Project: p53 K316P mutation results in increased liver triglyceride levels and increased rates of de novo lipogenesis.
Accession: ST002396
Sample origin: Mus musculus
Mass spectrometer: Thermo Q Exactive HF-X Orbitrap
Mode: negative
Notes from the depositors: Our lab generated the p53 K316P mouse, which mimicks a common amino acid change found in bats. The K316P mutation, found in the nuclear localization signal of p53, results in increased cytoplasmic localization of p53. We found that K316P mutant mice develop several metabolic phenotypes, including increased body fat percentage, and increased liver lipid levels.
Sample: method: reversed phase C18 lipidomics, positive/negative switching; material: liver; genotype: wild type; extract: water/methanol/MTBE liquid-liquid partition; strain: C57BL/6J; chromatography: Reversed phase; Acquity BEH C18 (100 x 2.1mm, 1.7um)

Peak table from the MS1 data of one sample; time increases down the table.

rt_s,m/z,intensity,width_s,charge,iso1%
1102,454.0368,7.5e4,7,-,-
1103,648.0463,1.2e5,50,-,-
1104,862.5948,4.6e5,13,-,-
1104,861.6003,1.3e5,13,-,-
1104,327.0058,9.9e4,30,-,-
1104,609.0332,8.7e4,5,-,-
1104,250.9943,6.4e4,13,-,-
1105,314.9871,1.0e5,52,-,-
1107,374.9884,7.1e4,9,-,-
1108,221.8423,6.9e4,18,-,-
1109,630.0436,1.2e5,23,-,-
1109,322.9940,8.3e4,11,-,-
1110,228.9464,8.5e4,40,-,-
1111,863.5418,4.5e5,11,1,29
1111,862.5409,1.1e5,19,-,-
1113,305.0226,1.0e5,11,-,-
1114,864.5343,1.6e5,8,-,-
1114,1198.8213,1.2e5,10,-,-
1114,498.0422,9.2e4,22,-,-
1114,229.0731,8.1e4,10,-,-
1116,254.9864,7.7e4,12,-,-
1117,861.6212,1.3e5,22,-,-
1118,218.7210,2.9e5,15,-,-
1118,266.9867,1.2e5,17,-,-
1118,1228.8295,1.1e5,28,-,-
1119,862.5252,1.5e5,19,-,-
1120,1201.8388,1.6e5,33,-,-
1120,258.0205,1.0e5,6,-,-
1121,802.5625,5.0e5,6,-,-
1121,826.5610,2.5e5,6,-,-
1121,766.5418,2.1e5,9,-,-
1121,683.0451,1.6e5,44,-,-
1121,235.9261,1.2e5,9,-,-
1122,863.6012,1.8e5,17,-,-
1122,861.6036,1.2e5,15,-,-
1123,229.0720,9.9e4,21,-,-
1124,218.7232,2.1e5,6,-,-
1128,559.0373,1.2e5,18,-,-
1128,420.9918,7.5e4,10,-,-
1129,864.5181,1.5e5,15,-,-
